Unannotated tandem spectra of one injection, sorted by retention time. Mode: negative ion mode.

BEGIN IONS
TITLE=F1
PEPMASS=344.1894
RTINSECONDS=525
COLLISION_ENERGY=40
99.957 88
135.041 84
168.122 81
228.939 100
228.972 98
END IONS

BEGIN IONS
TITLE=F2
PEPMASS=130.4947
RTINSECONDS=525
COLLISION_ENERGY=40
84.470 6
88.040 100
89.044 15
END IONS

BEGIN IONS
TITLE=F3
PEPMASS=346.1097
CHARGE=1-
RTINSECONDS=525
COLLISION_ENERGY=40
78.959 100
96.969 27
134.047 17
150.980 3
END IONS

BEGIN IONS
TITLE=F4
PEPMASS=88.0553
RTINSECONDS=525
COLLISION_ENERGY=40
85.918 100
END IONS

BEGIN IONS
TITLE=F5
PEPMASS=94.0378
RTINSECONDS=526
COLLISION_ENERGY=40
66.035 6
76.970 100
94.038 69
END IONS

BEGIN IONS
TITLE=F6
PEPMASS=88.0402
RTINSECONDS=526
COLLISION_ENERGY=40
88.040 100
END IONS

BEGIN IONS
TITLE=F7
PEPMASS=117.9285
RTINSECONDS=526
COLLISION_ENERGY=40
72.009 1
74.025 3
100.926 23
117.929 100
END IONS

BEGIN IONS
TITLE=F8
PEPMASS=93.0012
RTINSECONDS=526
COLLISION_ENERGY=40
65.040 22
73.011 40
74.991 100
76.988 55
93.001 33
END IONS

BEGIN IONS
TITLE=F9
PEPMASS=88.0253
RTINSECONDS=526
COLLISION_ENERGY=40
88.040 100
END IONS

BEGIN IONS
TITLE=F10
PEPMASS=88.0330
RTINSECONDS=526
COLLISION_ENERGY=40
88.040 100
END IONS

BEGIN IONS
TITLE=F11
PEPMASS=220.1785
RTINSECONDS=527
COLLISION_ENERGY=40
55.044 1
55.047 1
123.999 1
148.053 4
205.124 22
220.179 100
END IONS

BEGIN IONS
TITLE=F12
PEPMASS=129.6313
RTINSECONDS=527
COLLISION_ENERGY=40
88.040 100
END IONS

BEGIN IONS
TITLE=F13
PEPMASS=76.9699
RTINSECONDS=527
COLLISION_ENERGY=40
59.967 2
59.985 2
61.964 1
76.970 100
END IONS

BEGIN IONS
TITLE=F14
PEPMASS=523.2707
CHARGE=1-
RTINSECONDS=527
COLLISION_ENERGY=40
88.040 78
130.062 100
304.250 96
352.877 75
END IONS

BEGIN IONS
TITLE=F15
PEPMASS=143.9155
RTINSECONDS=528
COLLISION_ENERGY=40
53.038 4
99.926 100
143.916 8
END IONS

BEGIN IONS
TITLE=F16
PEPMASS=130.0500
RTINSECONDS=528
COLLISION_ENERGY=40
88.040 100
END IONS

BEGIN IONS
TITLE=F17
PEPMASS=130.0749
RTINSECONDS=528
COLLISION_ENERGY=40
88.040 100
END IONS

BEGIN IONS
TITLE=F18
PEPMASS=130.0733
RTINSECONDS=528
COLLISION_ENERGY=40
88.040 100
END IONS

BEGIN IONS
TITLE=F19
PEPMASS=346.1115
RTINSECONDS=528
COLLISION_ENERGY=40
78.959 100
96.970 26
134.047 18
END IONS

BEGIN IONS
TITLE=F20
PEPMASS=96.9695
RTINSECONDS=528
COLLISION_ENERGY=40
78.959 100
78.967 22
96.970 17
END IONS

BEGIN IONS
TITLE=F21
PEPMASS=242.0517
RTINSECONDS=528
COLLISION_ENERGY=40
61.988 88
78.959 100
110.985 74
129.117 4
167.045 4
168.043 4
168.920 3
197.063 4
END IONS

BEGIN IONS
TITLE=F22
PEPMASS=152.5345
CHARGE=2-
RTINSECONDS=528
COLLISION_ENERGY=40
74.025 100
78.959 42
86.025 13
90.924 7
96.969 5
99.056 6
103.697 4
108.934 6
116.018 4
122.037 29
123.009 4
123.041 7
125.097 10
127.051 6
128.035 21
135.056 6
136.872 4
137.020 7
141.067 5
143.046 8
145.062 8
290.900 4
END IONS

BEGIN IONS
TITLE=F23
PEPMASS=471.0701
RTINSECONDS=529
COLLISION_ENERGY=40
78.959 100
96.970 22
124.007 10
134.048 13
142.148 6
304.261 8
304.299 5
324.669 5
346.056 65
END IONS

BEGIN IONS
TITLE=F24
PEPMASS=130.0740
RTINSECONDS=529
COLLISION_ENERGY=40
88.040 100
END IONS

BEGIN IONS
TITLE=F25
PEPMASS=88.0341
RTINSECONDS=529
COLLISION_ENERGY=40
57.133 99
61.283 100
65.203 97
END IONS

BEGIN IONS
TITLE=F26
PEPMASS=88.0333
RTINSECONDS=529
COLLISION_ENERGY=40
56.602 100
61.594 89
END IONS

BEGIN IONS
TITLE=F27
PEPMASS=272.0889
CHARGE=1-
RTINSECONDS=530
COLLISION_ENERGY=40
58.030 11
74.025 12
86.025 10
87.057 6
99.056 24
128.035 55
143.046 100
146.046 6
166.098 3
179.046 13
210.088 16
254.078 11
272.089 18
END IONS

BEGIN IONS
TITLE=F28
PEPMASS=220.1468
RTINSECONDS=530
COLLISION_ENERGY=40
55.036 1
55.044 1
55.047 1
148.053 6
159.080 1
205.123 27
220.147 100
END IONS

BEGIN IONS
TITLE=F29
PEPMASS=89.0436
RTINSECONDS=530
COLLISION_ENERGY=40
50.921 3
79.080 2
89.044 100
END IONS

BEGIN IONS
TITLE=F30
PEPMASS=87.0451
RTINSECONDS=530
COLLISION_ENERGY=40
59.014 3
72.993 3
78.959 21
87.045 100
END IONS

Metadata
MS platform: Thermo Q Exactive HF-X Orbitrap
Preparation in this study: Tissue (10 mg) extracted in 80% methanol with heavy-labelled internal standards; HILIC ZIC-pHILIC pH 9; Q Exactive HF-X, positive/negative polarity switching, full MS; pooled QC injected regularly.
Run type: pooled QC
Method: data-dependent MS/MS, negative mode
This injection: chromatography: HILIC; SeQuant ZIC- pHILIC (150 x 2.1mm,5um); material: Brain
Title: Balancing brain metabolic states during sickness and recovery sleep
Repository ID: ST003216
